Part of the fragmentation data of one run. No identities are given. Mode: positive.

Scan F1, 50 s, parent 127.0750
masses = [85.0717,91.0561,97.0687,99.0056,99.0759,99.9628,109.0666,127.0731];
heights = [88,73,62,71,225,19,155,999];

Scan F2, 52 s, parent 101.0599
masses = [100.0719,101.0158,101.0614];
heights = [140,94,999];

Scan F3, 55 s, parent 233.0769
masses = [100.1191,178.9793,179.0755,192.9506,199.0969,209.0575,215.0503,228.0217,233.0741];
heights = [80,59,60,68,53,38,60,38,999];

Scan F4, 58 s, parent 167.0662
masses = [143.9478,167.0684];
heights = [37,999];

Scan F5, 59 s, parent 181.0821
masses = [95.0928,141.9568,148.0314,159.9796,165.1021,181.0825];
heights = [69,67,109,86,88,999];

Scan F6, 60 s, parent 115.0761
masses = [96.0175,97.0618,97.1096];
heights = [383,999,72];

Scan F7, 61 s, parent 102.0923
masses = [102.0532,102.0921,102.1615,102.2142];
heights = [82,999,25,123];

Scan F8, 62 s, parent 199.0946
masses = [111.0653,163.0584,175.0328,181.0400];
heights = [999,845,653,961];

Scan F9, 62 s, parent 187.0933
masses = [87.9300,109.0699,171.0998,187.0936];
heights = [39,113,113,999];

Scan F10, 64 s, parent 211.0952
masses = [100.9867,105.0078,105.0323,106.0396,111.1194,124.0723,125.0540,134.9939,143.0068,149.0577,150.0643,159.0822,165.1232,175.0650,195.1059,211.0912];
heights = [92,140,252,155,160,146,146,52,169,999,135,60,169,140,103,727];

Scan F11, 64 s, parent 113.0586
masses = [103.5610,113.0609];
heights = [38,999];

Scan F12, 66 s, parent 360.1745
masses = [105.0361,159.1171,163.0301,163.0758,164.0786,173.1387,200.0967,207.0278,233.0720,237.1076,265.2602,333.0915,339.1292,343.1158,343.1604];
heights = [194,65,73,999,156,23,54,55,45,58,41,47,56,81,138];

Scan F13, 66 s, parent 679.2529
masses = [267.0861,313.2172,337.0446,337.1006,337.9796,338.0378,338.0975,341.1148,365.1353,366.1357,367.1296,367.1619,395.0647,421.1547,448.9794,511.9844,594.9726,635.3489];
heights = [38,25,69,579,31,36,206,31,999,163,63,37,29,32,30,32,28,68];

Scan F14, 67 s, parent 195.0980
masses = [105.0251,170.9598,179.0633,195.0970];
heights = [51,248,179,999];

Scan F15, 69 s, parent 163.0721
masses = [105.0341,163.0698];
heights = [314,999];

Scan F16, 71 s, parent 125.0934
masses = [98.1003,102.9769,107.0869,125.0956];
heights = [111,176,528,999];

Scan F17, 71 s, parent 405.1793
masses = [125.0935,149.0615,163.0742,178.9883,199.0662,217.0772,225.0805,227.0584,235.0827,243.0384,245.0622,263.0461,263.0801,270.9723,359.1238,359.1773,360.1632,405.1755];
heights = [115,149,300,122,173,400,163,124,200,117,999,127,395,122,129,453,134,336];

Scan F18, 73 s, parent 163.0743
masses = [105.0090,105.0313,163.0782];
heights = [92,255,999];

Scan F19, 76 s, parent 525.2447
masses = [163.0756,168.0681,213.1097,243.0867,245.0478,278.9719,281.0154,337.1086,346.0806,362.0153,365.0229,365.1354,366.1443,367.1455,368.0412,408.0909,413.2742,433.0685];
heights = [45,50,81,41,70,44,44,165,30,46,50,999,290,106,27,28,27,35];

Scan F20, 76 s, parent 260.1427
masses = [125.0902,141.0918,143.1111,143.1392,171.0901,180.0946,180.9373,181.0571,183.9782,184.0470,199.0565,199.0850,199.1183,200.0690,205.0879,217.0675,235.0608];
heights = [584,636,999,415,700,597,415,649,675,818,869,246,545,765,428,661,467];

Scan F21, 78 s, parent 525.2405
masses = [150.9845,183.0995,210.0160,213.1046,213.7838,220.9162,223.0426,237.2242,243.0762,321.9215,337.0730,337.0984,365.0381,365.0765,365.1321,366.1079,366.1400,409.1850];
heights = [83,83,78,106,76,75,63,72,82,56,56,168,92,125,999,164,255,83];

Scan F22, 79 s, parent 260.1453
masses = [118.0443,125.0965,142.9659,143.0315,143.1050,153.0753,162.0834,163.0231,171.0817,180.0891,181.0484,181.7792,182.0817,183.0803,199.0651,217.0281,217.0675,225.1544];
heights = [79,125,55,72,256,85,162,64,415,999,79,29,28,63,123,48,143,72];

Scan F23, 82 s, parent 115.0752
masses = [114.0799,114.0901,115.0457,115.0775];
heights = [74,108,119,999];

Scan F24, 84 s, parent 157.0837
masses = [97.0657,157.0864];
heights = [230,999];

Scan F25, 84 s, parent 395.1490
masses = [183.0955,200.0688,217.0752,233.0554,233.0835,234.0788,235.0417,235.0829,236.0484,252.9987,253.0471,254.9886,255.0447,263.0924,337.1039,342.1229,359.1664,379.1628];
heights = [509,330,809,559,615,999,654,769,275,215,504,395,230,285,225,225,869,235];

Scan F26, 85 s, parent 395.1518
masses = [150.0528,183.0925,195.1192,199.0335,199.0644,217.0718,233.0493,233.0806,233.9824,234.0477,234.0886,234.9784,252.9604,253.0281,253.0517,291.1028,314.2055,359.1634];
heights = [150,195,130,190,310,442,310,999,127,137,155,177,147,220,380,200,127,612];

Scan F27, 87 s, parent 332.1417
masses = [105.0387,149.0207,149.0598,150.0157,150.0457,150.0655,150.9794,165.0682,165.8948,183.0974,213.0315,270.0432,309.0781,315.0872,315.1230,316.1126];
heights = [145,161,999,70,90,107,24,39,29,98,39,27,69,41,152,42];

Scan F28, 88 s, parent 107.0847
masses = [103.4180,107.0847];
heights = [164,999];

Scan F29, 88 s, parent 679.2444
masses = [177.9098,306.1547,330.9271,337.0991,338.0450,338.1100,361.3434,364.9743,365.0259,365.1329,366.0674,366.1004,366.1416,367.1197,399.1566,480.9276,483.1386,518.9782];
heights = [30,30,25,728,45,57,23,36,54,999,45,101,213,63,32,25,39,30];

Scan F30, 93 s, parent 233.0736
masses = [115.0793,122.9532,125.0961,156.1148,202.0194];
heights = [999,336,306,387,306];

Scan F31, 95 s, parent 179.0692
masses = [135.0817,137.0587,143.1891,156.0856,179.0670];
heights = [244,172,75,64,999];

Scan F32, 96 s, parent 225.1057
masses = [165.0956,167.0608,215.0478,220.0582,225.1067];
heights = [120,213,109,138,999];

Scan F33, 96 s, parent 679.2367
masses = [149.0582,243.1068,244.1056,337.0465,337.0994,337.1891,338.1109,364.9207,365.0277,365.0632,365.1324,365.9969,366.0986,366.1375,367.1378,373.0890,501.9202,517.0278];
heights = [26,38,27,26,370,27,99,32,61,96,999,27,72,208,107,28,27,27];

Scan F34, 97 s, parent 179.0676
masses = [115.0636,132.8220,143.1032];
heights = [999,231,474];

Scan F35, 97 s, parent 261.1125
masses = [125.0893,143.1112,144.1048,197.0098,199.0658,203.9746,217.0721,225.1572,243.0765,243.1982,245.1477,261.1125];
heights = [54,166,135,158,158,158,110,186,127,135,124,999];

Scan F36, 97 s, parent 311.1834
masses = [111.0046,151.0628,153.1210,157.0711,169.0571,181.0836,183.0659,183.0982,183.2249,184.1012,235.0502,278.2649,281.1772,293.0387,309.1779];
heights = [115,108,129,170,90,212,117,999,60,117,74,41,85,163,69];

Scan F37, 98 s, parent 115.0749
masses = [114.0357,114.0550,114.0994,115.0746];
heights = [168,162,104,999];

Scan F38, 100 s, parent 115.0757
masses = [106.1889,115.0766];
heights = [35,999];

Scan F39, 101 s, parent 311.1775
masses = [151.0372,151.0731,157.0702,165.0994,181.0519,181.0892,182.0881,183.0975,184.0781,184.1073,185.1207,217.0797,260.7421,265.0843,271.0885];
heights = [92,505,135,176,101,135,135,999,122,113,118,66,94,88,109];

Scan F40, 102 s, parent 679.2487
masses = [176.8750,208.1878,337.0070,337.1028,338.0835,338.1135,365.1352,366.0707,366.1375,645.2087];
heights = [23,20,25,420,67,31,999,37,207,23];

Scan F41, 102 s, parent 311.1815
masses = [139.0315,151.0708,151.0917,152.0692,157.0812,179.0695,181.0134,181.0603,181.0811,183.1004,184.0953,215.1800,230.0321,235.0390,247.0731,275.2035,285.0689,309.1538];
heights = [59,183,64,86,74,94,93,73,106,999,100,57,77,52,92,69,64,69];

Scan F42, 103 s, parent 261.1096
masses = [125.0925,127.0744,143.1113,151.0661,164.9651,191.0727,215.0546,217.0352,221.0717,227.1342,243.0374,261.1134];
heights = [400,247,72,204,183,191,145,204,170,162,170,999];

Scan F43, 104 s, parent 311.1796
masses = [121.0625,128.1051,141.0872,149.0584,151.0671,169.0270,181.0856,183.0322,183.0623,183.1005,184.0721,184.0971,211.1485,233.0431,237.0543,257.2468,295.2220,298.9444];
heights = [95,62,81,89,303,69,80,57,80,999,113,103,52,64,70,58,73,58];

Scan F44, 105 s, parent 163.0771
masses = [102.0559,105.0323,115.0792,163.0765];
heights = [103,171,150,999];

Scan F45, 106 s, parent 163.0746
masses = [105.0313,106.0794,118.9403,163.0707];
heights = [447,33,127,999];

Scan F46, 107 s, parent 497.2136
masses = [179.0652,319.2065,334.9940,335.1042,335.2919,337.0533,337.1047,337.1704,338.0494,338.1084,339.1116,340.1139,365.1141,385.1593,407.0167,453.2829,461.1063,479.3083];
heights = [32,29,31,31,32,157,999,34,26,211,85,36,33,24,26,42,24,39];

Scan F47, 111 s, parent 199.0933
masses = [105.0291,165.0945,171.0352,176.9780,181.0679,181.1320,183.1101,185.0385,199.0927];
heights = [80,59,66,77,83,64,41,73,999];

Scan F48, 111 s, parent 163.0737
masses = [102.0759,105.0323,163.0728];
heights = [139,168,999];

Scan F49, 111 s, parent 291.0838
masses = [123.0424,139.0404,182.0116,189.0550,193.0611,213.0487,217.0734,223.0887,224.9559,243.0374,245.0691,261.0801,263.0733,273.1339,289.1227];
heights = [296,999,407,452,503,333,326,244,496,311,511,266,822,333,415];

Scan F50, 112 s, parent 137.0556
masses = [136.0694,136.0935,137.0274,137.0606,137.1006];
heights = [225,160,198,999,149];

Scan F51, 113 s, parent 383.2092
masses = [181.0883,183.0979,184.0997,187.0536,195.1116,200.0154,205.0792,211.0488,223.0503,223.0918,224.0779,224.1012,225.1077,239.0840,240.0521,265.0577,291.0502,364.1623];
heights = [108,508,214,81,114,92,84,92,101,927,161,135,999,99,92,87,108,124];

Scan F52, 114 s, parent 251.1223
masses = [137.0579,138.0608,173.8324,185.0498,192.9998,229.0064,230.9939,243.0637,245.0678];
heights = [999,127,49,132,154,88,142,127,78];

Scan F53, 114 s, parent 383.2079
masses = [182.0732,183.0597,183.0976,184.1024,199.0888,200.0820,222.0953,223.0922,224.0905,225.0438,225.1065,226.1060,236.0516,259.0470,278.9844,313.1776,366.0366,381.1278];
heights = [73,86,335,76,55,57,82,999,184,246,342,76,89,86,60,57,92,79];

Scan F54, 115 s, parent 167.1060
masses = [96.0895,109.0203,120.0895,124.0879,125.0953,131.0452,131.0727,139.0674,139.1102,141.0478,143.9706,151.0314,154.0129];
heights = [385,999,662,626,433,445,746,301,638,590,505,818,530];

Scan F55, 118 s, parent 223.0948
masses = [165.0571,167.0496,181.0071,181.0688,182.9841,188.1342,196.9640,199.0443,200.9705,205.0854,207.1009,217.0130,221.0688];
heights = [783,594,769,527,607,999,607,486,378,837,284,176,715];

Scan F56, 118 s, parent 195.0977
masses = [135.0276,141.8401,153.0300,165.0221,177.0851,178.0969,179.1059,179.1234];
heights = [422,366,914,999,830,507,605,900];

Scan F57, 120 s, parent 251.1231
masses = [123.0097,128.9873,136.0938,137.0155,137.0551,138.0647,139.0480,155.0631,156.0626,157.0745,181.0545,183.0878,233.0836,235.1203,240.0708,242.0296,243.0282,245.0274];
heights = [100,66,130,146,999,298,75,241,82,59,64,71,127,64,118,48,127,87];

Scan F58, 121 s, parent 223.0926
masses = [116.0565,160.9850,164.8758,205.0459,205.1599,205.1949,207.0929];
heights = [999,865,240,573,413,586,706];

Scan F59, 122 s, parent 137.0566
masses = [136.0885,136.1107,137.0593];
heights = [125,136,999];

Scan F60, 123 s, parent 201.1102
masses = [139.0826,146.9484,164.0791,167.0605,183.0989,183.1337,185.0592,185.0876];
heights = [193,566,734,505,999,397,541,866];

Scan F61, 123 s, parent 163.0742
masses = [104.8635,104.9916,163.0728];
heights = [41,179,999];

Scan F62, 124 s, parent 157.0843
masses = [109.1025,135.0470,139.0830,140.0924,157.0818];
heights = [218,240,218,131,999];

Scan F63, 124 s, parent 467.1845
masses = [181.0902,183.0713,183.0961,185.0214,201.0347,225.1096,259.0515,261.1121,262.0384,265.1098,281.1489,316.0204,323.1967,337.0671,364.1524,459.5098,465.1921,467.1782];
heights = [140,82,128,94,124,117,101,121,92,107,80,117,98,138,113,101,96,999];

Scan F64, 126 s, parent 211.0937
masses = [97.9924,105.0337,106.0335,147.0794,149.0313,149.0551,150.0691,155.0739,193.0819,211.0930];
heights = [165,301,143,136,279,730,269,272,265,999];

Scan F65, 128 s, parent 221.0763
masses = [90.9652,101.0612,105.0282,209.0854,221.0750];
heights = [63,79,59,79,999];

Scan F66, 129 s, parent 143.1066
masses = [83.0764,85.0676,86.0405,91.0520,97.0692,97.0990,98.0973,99.0740,107.0829,125.0421,125.0938,143.1036];
heights = [68,48,62,84,46,98,53,58,112,66,529,999];

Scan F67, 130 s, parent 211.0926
masses = [105.0153,105.0357,106.0243,125.1020,149.0602,151.0782,151.1210,157.1045,167.0679,186.9937,189.0191,193.0854,197.0026];
heights = [218,282,222,222,999,210,222,169,399,165,238,205,234];

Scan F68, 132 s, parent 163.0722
masses = [105.0032,105.0331,135.0645,163.0727];
heights = [62,493,29,999];

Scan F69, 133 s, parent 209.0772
masses = [105.0229,109.0629,111.0475,123.1100,149.0659,151.0425,166.0658,174.0994,177.0623,178.0721,191.1369,193.0892,193.1280,194.0541,209.0784];
heights = [53,55,81,68,42,35,60,61,39,63,72,46,58,146,999];

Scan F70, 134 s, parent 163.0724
masses = [105.0350,127.0670,163.0727];
heights = [445,79,999];

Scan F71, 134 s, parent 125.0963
masses = [84.9573,107.0854,120.9797,125.0978];
heights = [76,279,104,999];

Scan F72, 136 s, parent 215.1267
masses = [123.0818,136.0538,139.0690,143.0717,147.8217,163.0801,173.0192,178.0139,181.0721,197.0763,199.0959,199.1183,211.0574];
heights = [252,403,453,252,158,187,137,345,345,194,999,252,309];

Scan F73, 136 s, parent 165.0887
masses = [121.0855,125.0722,144.0041,144.0754,145.0182,149.0817,149.1091,153.1257,153.2018,165.0856];
heights = [91,49,77,25,56,70,157,27,31,999];

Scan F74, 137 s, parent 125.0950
masses = [84.9558,94.0212,95.0851,107.0775,125.0925];
heights = [141,84,54,251,999];

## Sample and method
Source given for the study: environmental samples
Mass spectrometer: maXis
Study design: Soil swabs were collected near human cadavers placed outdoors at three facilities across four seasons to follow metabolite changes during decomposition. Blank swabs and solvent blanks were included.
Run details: setting: semi-arid steppe facility; method: reverse phase C18, positive ESI, maXis II; treatment: cadaver decomposition; material: soil swab near human cadaver
Title: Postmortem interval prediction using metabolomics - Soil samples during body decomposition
